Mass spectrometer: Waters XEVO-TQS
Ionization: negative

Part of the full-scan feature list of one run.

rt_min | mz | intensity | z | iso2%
8.53 | 459.215 | 1.3e8 | - | -
8.53 | 459.151 | 1.3e8 | - | -
8.53 | 459.023 | 1.3e8 | - | -
8.53 | 458.959 | 1.3e8 | - | -
8.53 | 283.395 | 1.3e8 | - | -
8.53 | 458.895 | 1.3e8 | - | -
8.53 | 459.087 | 1.3e8 | - | -
8.53 | 459.599 | 1.3e8 | - | -
8.53 | 459.535 | 1.3e8 | - | -
8.53 | 459.471 | 1.3e8 | - | -
8.53 | 283.331 | 1.3e8 | - | -
8.53 | 283.203 | 1.3e8 | - | -
8.53 | 283.267 | 1.3e8 | - | -
8.53 | 459.663 | 1.3e8 | - | -
8.53 | 283.459 | 1.3e8 | - | -
8.53 | 282.883 | 1.3e8 | - | -
8.53 | 283.523 | 1.3e8 | - | -
8.53 | 282.819 | 1.2e8 | - | -
8.53 | 283.587 | 1.1e8 | - | -
8.53 | 459.855 | 1.0e8 | - | -
8.53 | 282.755 | 1.0e8 | - | -
8.53 | 459.983 | 9.1e7 | - | -
8.53 | 460.111 | 8.8e7 | - | -
8.53 | 460.175 | 8.7e7 | - | -
8.53 | 460.495 | 7.9e7 | - | -
8.53 | 460.367 | 7.7e7 | - | -
8.53 | 460.559 | 6.5e7 | - | -
8.53 | 178.892 | 5.9e7 | - | -
8.53 | 460.623 | 5.8e7 | - | -
8.53 | 178.508 | 5.1e7 | - | -
8.53 | 179.148 | 4.4e7 | - | -
8.53 | 460.751 | 3.7e7 | - | -
8.53 | 460.815 | 2.8e7 | - | -
8.53 | 157.952 | 2.3e7 | - | -
8.53 | 351.523 | 2.3e7 | - | -
8.53 | 157.632 | 2.3e7 | - | -
8.53 | 157.696 | 2.3e7 | - | -
8.53 | 248.049 | 2.2e7 | - | -
8.53 | 178.316 | 2.2e7 | - | -
8.53 | 460.879 | 2.2e7 | - | -
8.53 | 157.568 | 2.1e7 | - | -
8.53 | 158.144 | 2.0e7 | - | -
8.53 | 224.805 | 1.9e7 | - | -
8.53 | 461.263 | 1.9e7 | - | -
8.53 | 224.741 | 1.8e7 | - | -
8.53 | 461.391 | 1.8e7 | - | -
8.53 | 461.071 | 1.8e7 | - | -
8.53 | 224.677 | 1.7e7 | - | -
8.53 | 461.199 | 1.7e7 | - | -
8.53 | 224.869 | 1.5e7 | - | -
8.53 | 224.549 | 1.4e7 | - | -
8.53 | 224.613 | 1.4e7 | - | -
8.53 | 226.790 | 1.3e7 | - | -
8.53 | 224.997 | 1.3e7 | - | -
8.53 | 226.534 | 1.3e7 | - | -
8.53 | 326.807 | 1.2e7 | - | -
8.53 | 224.485 | 1.2e7 | - | -
8.53 | 225.061 | 1.1e7 | - | -
8.53 | 227.046 | 1.1e7 | - | -
8.53 | 226.662 | 1.1e7 | - | -
8.53 | 226.854 | 1.1e7 | - | -
8.53 | 226.918 | 1.1e7 | - | -
8.56 | 248.177 | 1.5e7 | - | -
8.56 | 341.150 | 1.1e7 | - | -
8.56 | 147.258 | 1.0e7 | - | -
8.63 | 312.017 | 2.6e7 | - | -
8.63 | 247.665 | 2.4e7 | - | -
8.63 | 340.318 | 1.9e7 | - | -
8.63 | 461.135 | 1.7e7 | - | -
8.63 | 495.196 | 1.5e7 | - | -
8.63 | 461.584 | 1.3e7 | - | -
8.63 | 326.871 | 1.2e7 | - | -
8.63 | 495.004 | 1.2e7 | - | -
8.63 | 146.681 | 1.1e7 | - | -
8.67 | 505.312 | 4.8e7 | - | -
8.67 | 505.184 | 4.5e7 | - | -
8.67 | 505.056 | 4.5e7 | - | -
8.67 | 505.504 | 4.3e7 | - | -
8.67 | 505.120 | 4.2e7 | - | -
8.67 | 504.992 | 4.1e7 | - | -
8.67 | 505.376 | 4.1e7 | - | -
8.67 | 505.248 | 4.1e7 | - | -
8.67 | 505.440 | 4.1e7 | - | -
8.67 | 504.928 | 3.8e7 | - | -
8.67 | 505.568 | 3.6e7 | - | -
8.67 | 504.864 | 3.2e7 | - | -
8.67 | 505.632 | 2.6e7 | - | -
8.67 | 505.760 | 2.3e7 | - | -
8.67 | 339.805 | 1.9e7 | - | -
8.67 | 410.043 | 1.7e7 | - | -
8.67 | 409.979 | 1.5e7 | - | -
8.67 | 396.150 | 1.5e7 | - | -
8.67 | 410.235 | 1.4e7 | - | -
8.67 | 396.214 | 1.3e7 | - | -
8.67 | 327.000 | 1.3e7 | - | -
8.67 | 409.723 | 1.3e7 | - | -
8.67 | 312.657 | 1.2e7 | - | -
8.67 | 146.745 | 1.1e7 | - | -
8.70 | 325.719 | 4.0e7 | - | -
8.70 | 311.697 | 3.1e7 | - | -
8.70 | 410.171 | 1.7e7 | - | -
8.70 | 410.299 | 1.6e7 | - | -
8.70 | 395.958 | 1.3e7 | - | -
8.70 | 341.214 | 1.1e7 | - | -
8.73 | 168.710 | 4.4e7 | - | -
8.73 | 339.677 | 2.7e7 | - | -
8.73 | 326.487 | 2.7e7 | - | -
8.73 | 327.064 | 1.4e7 | - | -
8.73 | 146.873 | 1.3e7 | - | -
8.77 | 297.418 | 3.8e7 | - | -
8.77 | 61.955 | 3.1e7 | - | -
8.77 | 62.275 | 1.7e7 | - | -
8.77 | 395.765 | 1.2e7 | - | -
8.77 | 298.314 | 1.1e7 | - | -
8.80 | 247.857 | 2.5e7 | - | -
8.80 | 247.793 | 2.5e7 | - | -
8.80 | 326.551 | 2.3e7 | - | -
8.80 | 326.615 | 1.9e7 | - | -
8.80 | 248.113 | 1.6e7 | - | -
8.80 | 409.787 | 1.4e7 | - | -
8.80 | 313.169 | 1.2e7 | - | -
8.80 | 395.829 | 1.0e7 | - | -
8.80 | 396.406 | 1.0e7 | - | -
8.84 | 324.759 | 1.1e8 | - | -
8.84 | 325.527 | 1.1e8 | - | -
8.84 | 311.504 | 9.0e7 | - | -
8.84 | 311.761 | 2.7e7 | - | -
8.84 | 396.278 | 1.3e7 | - | -
8.84 | 326.743 | 1.2e7 | - | -
8.84 | 179.340 | 1.1e7 | - | -
8.87 | 325.335 | 1.3e8 | - | -
8.87 | 325.271 | 1.3e8 | - | -
8.87 | 325.399 | 1.3e8 | - | -
8.87 | 325.463 | 1.2e8 | - | -
8.87 | 325.591 | 7.2e7 | - | -
8.87 | 338.717 | 4.9e7 | - | -
8.87 | 326.295 | 3.7e7 | - | -
8.87 | 325.975 | 3.4e7 | - | -
8.87 | 325.911 | 3.4e7 | - | -
8.87 | 61.891 | 3.2e7 | - | -
8.87 | 62.019 | 3.1e7 | - | -
8.87 | 62.211 | 2.9e7 | - | -
8.87 | 61.571 | 2.1e7 | - | -
8.87 | 340.189 | 2.1e7 | - | -
8.87 | 691.613 | 1.9e7 | - | -
8.87 | 340.382 | 1.8e7 | - | -
8.87 | 340.510 | 1.6e7 | - | -
8.87 | 61.507 | 1.5e7 | - | -
8.87 | 297.674 | 1.4e7 | - | -
8.87 | 312.593 | 1.3e7 | - | -
8.87 | 313.233 | 1.1e7 | - | -
8.87 | 340.574 | 1.1e7 | - | -
8.87 | 248.241 | 1.1e7 | - | -
8.90 | 311.376 | 1.2e8 | - | -
8.90 | 311.568 | 5.9e7 | - | -
8.90 | 311.632 | 4.7e7 | - | -
8.90 | 169.158 | 4.5e7 | - | -
8.90 | 296.777 | 3.9e7 | - | -
8.90 | 326.103 | 3.9e7 | - | -
8.90 | 326.039 | 3.8e7 | - | -
8.90 | 61.763 | 2.9e7 | - | -
8.90 | 312.337 | 2.7e7 | - | -
8.90 | 247.729 | 2.6e7 | - | -
8.90 | 339.997 | 2.1e7 | - | -
8.90 | 136.051 | 1.4e7 | - | -
8.90 | 169.415 | 1.2e7 | - | -
8.90 | 313.041 | 1.2e7 | - | -
8.90 | 313.297 | 1.1e7 | - | -
8.94 | 325.207 | 1.3e8 | - | -
8.94 | 311.120 | 1.3e8 | - | -
8.94 | 311.184 | 1.3e8 | - | -
8.94 | 311.056 | 1.3e8 | - | -
8.94 | 310.864 | 1.2e8 | - | -
8.94 | 310.608 | 5.6e7 | - | -
8.94 | 168.966 | 5.5e7 | - | -
8.94 | 169.030 | 5.3e7 | - | -
8.94 | 169.094 | 5.3e7 | - | -
8.94 | 168.902 | 5.1e7 | - | -
8.94 | 297.034 | 4.7e7 | - | -
8.94 | 169.222 | 4.2e7 | - | -
8.94 | 168.518 | 3.5e7 | - | -
8.94 | 62.083 | 3.1e7 | - | -
8.94 | 312.145 | 2.9e7 | - | -
8.94 | 311.889 | 2.6e7 | - | -
8.94 | 312.401 | 2.5e7 | - | -
8.94 | 168.454 | 2.4e7 | - | -
8.94 | 312.465 | 2.4e7 | - | -
8.94 | 169.351 | 2.2e7 | - | -
8.94 | 312.529 | 2.0e7 | - | -
8.94 | 310.544 | 1.8e7 | - | -
8.94 | 410.363 | 1.5e7 | - | -
8.94 | 326.936 | 1.3e7 | - | -
8.94 | 135.987 | 1.2e7 | - | -
8.94 | 249.970 | 1.2e7 | - | -
8.94 | 135.795 | 1.2e7 | - | -
8.94 | 312.785 | 1.2e7 | - | -
8.94 | 692.637 | 1.1e7 | - | -
8.94 | 645.263 | 1.1e7 | - | -
8.94 | 249.522 | 1.1e7 | - | -
8.94 | 135.731 | 1.0e7 | - | -
